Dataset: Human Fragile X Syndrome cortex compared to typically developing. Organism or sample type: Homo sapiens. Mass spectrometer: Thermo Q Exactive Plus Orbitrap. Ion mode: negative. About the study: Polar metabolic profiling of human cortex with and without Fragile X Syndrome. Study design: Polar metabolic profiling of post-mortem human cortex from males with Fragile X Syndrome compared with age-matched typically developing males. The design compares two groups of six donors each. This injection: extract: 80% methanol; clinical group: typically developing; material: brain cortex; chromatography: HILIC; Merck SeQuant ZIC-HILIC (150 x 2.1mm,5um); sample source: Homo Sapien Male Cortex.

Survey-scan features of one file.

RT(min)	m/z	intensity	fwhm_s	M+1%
8.03	319.099	9.0e4	15	29
8.03	554.212	8.6e4	11	27
8.03	411.165	7.7e4	13	18
8.03	213.016	6.7e4	14	-
8.03	421.029	6.5e4	20	-
8.03	245.095	6.4e4	7	-
8.03	335.115	6.1e4	7	-
8.03	223.985	4.5e4	12	-
8.03	136.891	4.5e4	19	-
8.03	366.049	4.1e4	11	-
8.03	349.072	3.5e4	14	-
8.03	264.055	8.3e4	19	-
8.03	541.058	4.4e4	31	-
8.05	204.033	3.9e5	13	-
8.05	145.061	3.9e5	4	-
8.05	311.038	2.8e5	16	-
8.05	155.058	2.3e5	14	-
8.05	131.034	1.6e5	47	-
8.05	83.013	1.1e5	36	-
8.05	152.995	9.3e4	19	-
8.05	347.075	8.5e4	15	-
8.05	245.959	7.9e4	14	-
8.05	188.067	7.5e4	17	-
8.05	181.026	6.4e4	20	-
8.05	293.075	5.4e4	13	-
8.05	603.159	5.3e4	13	21
8.05	158.081	5.2e4	16	-
8.05	108.055	4.9e4	14	-
8.05	125.000	4.7e4	11	-
8.05	192.022	4.0e4	17	-
8.05	196.064	3.9e4	6	-
8.05	220.178	3.8e4	7	-
8.08	201.801	3.7e5	6	-
8.08	132.867	3.6e5	29	-
8.08	131.064	3.4e5	7	-
8.08	134.864	2.5e5	26	-
8.08	158.846	2.3e5	6	-
8.08	96.968	2.2e5	24	-
8.08	218.078	1.8e5	26	-
8.08	193.815	1.7e5	7	-
8.08	365.052	1.3e5	19	-
8.08	302.100	1.1e5	16	-
8.08	136.862	1.1e5	31	-
8.08	322.095	7.0e4	10	-
8.08	211.001	6.8e4	10	-
8.08	424.034	6.4e4	11	-
8.08	412.115	4.3e4	27	-
8.08	141.091	4.2e4	19	-
8.08	135.044	4.0e4	9	-
8.08	297.108	1.2e5	13	-
8.08	292.084	7.7e4	11	-
8.10	168.035	1.7e5	13	-
8.10	112.987	1.5e5	27	-
8.10	690.317	8.0e4	10	-
8.10	82.065	7.8e4	16	-
8.10	148.043	4.8e4	16	-
8.10	160.061	4.7e4	7	-
8.10	299.106	4.7e4	10	-
8.10	559.248	9.4e4	10	24
8.10	284.089	6.0e4	13	-
8.10	238.075	3.5e4	14	-
8.12	210.982	3.0e5	21	-
8.12	188.020	2.4e5	16	-
8.12	88.036	1.7e5	7	-
8.12	126.055	1.4e5	30	-
8.12	282.065	7.8e4	16	-
8.12	88.012	7.1e4	14	-
8.12	229.000	6.8e4	14	-
8.12	220.028	6.2e4	13	-
8.12	142.050	6.1e4	26	-
8.12	201.113	4.8e4	10	-
8.12	367.047	4.7e4	19	-
8.12	198.954	4.0e4	6	-
8.12	374.114	3.8e4	14	-
8.13	352.093	3.8e4	13	-
8.15	269.014	1.3e5	12	-
8.15	376.119	7.9e4	19	-
8.15	263.071	7.5e4	23	9
8.15	346.992	5.7e4	11	-
8.15	307.114	4.6e4	14	-
8.15	227.992	4.1e4	20	-
8.17	247.059	2.3e5	12	14
8.17	209.989	7.1e4	24	-
8.17	262.104	5.3e4	16	-
8.17	145.998	5.3e4	7	-
8.17	339.074	5.0e4	13	-
8.17	281.027	6.0e4	20	-
8.17	283.102	4.1e4	13	-
8.19	88.041	2.4e5	9	-
8.19	88.036	2.3e5	6	-
8.19	261.132	2.1e5	11	-
8.19	124.987	1.5e5	27	-
8.19	353.090	1.3e5	11	11
8.19	170.041	1.2e5	11	-
8.19	186.019	5.0e4	14	-
8.19	245.089	4.1e4	20	-
8.20	299.088	6.7e4	13	-
8.22	152.043	2.5e5	14	-
8.22	202.083	1.9e5	20	-
8.22	174.076	1.5e5	24	-
8.22	131.058	1.1e5	18	-
8.22	190.035	1.0e5	36	-
8.22	97.027	1.0e5	13	-
8.22	355.136	8.3e4	10	32
8.22	341.150	6.7e4	17	-
8.22	378.105	5.1e4	17	17
8.22	304.079	4.1e4	9	-
8.24	540.054	2.2e5	27	-
8.24	402.165	1.2e5	12	17
8.24	414.171	8.5e4	11	-
8.24	145.118	7.6e4	7	-
8.24	392.201	6.3e4	12	13
8.24	654.341	5.2e4	11	-
8.24	386.120	4.4e4	14	-
8.24	341.052	3.8e4	14	-
8.24	523.271	3.7e4	13	20
8.24	236.060	3.5e4	17	-
8.24	442.168	3.5e4	11	-
8.27	145.054	3.4e5	10	-
8.27	369.085	1.6e5	13	17
8.27	115.039	9.2e4	13	-
8.27	276.131	8.0e4	10	-
8.27	74.992	5.7e4	17	-
8.27	384.120	5.1e4	16	-
8.27	127.075	4.7e4	19	-
8.27	241.012	4.6e4	17	-
8.27	663.106	4.5e4	30	-
8.27	436.165	4.5e4	11	-
8.27	368.088	4.2e4	13	-
8.27	336.105	4.2e4	13	-
8.27	393.034	3.9e4	9	-
8.27	173.117	3.9e4	9	-
8.27	413.111	1.5e5	28	-
8.27	259.057	4.1e4	17	-
8.29	357.152	2.9e5	10	13
8.29	385.147	1.4e5	12	-
8.29	145.005	1.3e5	11	-
8.29	188.045	1.3e5	14	-
8.29	239.016	1.1e5	30	-
8.29	429.170	9.3e4	10	-
8.29	220.071	9.0e4	7	-
8.29	384.104	8.1e4	11	-
8.29	194.962	7.5e4	6	-
8.29	793.172	6.8e4	18	-
8.29	300.027	6.3e4	13	-
8.29	314.087	6.1e4	12	-
8.29	159.102	5.8e4	125	-
8.29	499.108	4.6e4	14	20
8.29	97.149	4.4e4	8	-
8.29	275.071	9.7e4	22	-
8.29	457.168	4.8e4	11	-
8.31	195.058	3.3e5	14	-
8.31	132.056	3.3e5	8	-
8.31	385.116	2.0e5	14	-
8.31	257.078	1.8e5	16	10
8.31	337.089	1.7e5	13	13
8.31	444.170	1.2e5	7	-
8.31	145.044	1.2e5	7	-
8.31	146.024	1.2e5	196	-
8.31	195.037	1.1e5	8	-
8.31	125.017	1.1e5	14	-
8.31	295.033	1.1e5	16	-
8.31	88.043	1.1e5	4	-
8.31	325.125	7.4e4	10	-
8.31	309.110	7.1e4	19	17
8.31	185.118	6.0e4	23	-
8.31	162.957	5.8e4	26	-
8.31	275.089	5.7e4	11	-
8.31	319.027	5.5e4	13	-
8.31	407.201	5.2e4	8	-
8.31	349.106	4.8e4	10	-
8.31	124.039	4.3e4	11	-
8.31	243.099	4.0e4	4	-
8.31	228.089	3.7e4	3	-
8.34	319.078	3.6e5	14	12
8.34	125.034	3.0e5	13	-
8.34	298.029	2.4e5	13	-
8.34	414.130	1.8e5	9	-
8.34	365.135	1.6e5	20	-
8.34	662.103	1.4e5	27	-
8.34	113.054	1.4e5	35	-
8.34	291.131	1.1e5	10	-
8.34	86.023	8.7e4	21	-
8.34	356.150	7.3e4	11	-
8.34	242.151	5.3e4	16	-
8.34	298.101	5.1e4	11	-
8.34	460.147	4.6e4	7	-
8.34	459.153	4.6e4	16	-
8.34	669.341	4.2e4	10	16
8.34	137.060	3.9e4	7	-
8.34	259.130	3.7e4	4	-
8.34	277.059	2.2e5	8	-
8.36	101.071	3.9e5	16	-
8.36	107.035	3.6e5	10	-
8.36	443.122	2.9e5	12	-
8.36	177.040	2.7e5	14	-
8.36	84.044	2.1e5	16	-
8.36	216.051	1.7e5	14	-
8.36	139.983	1.7e5	17	-
8.36	82.028	1.6e5	20	-
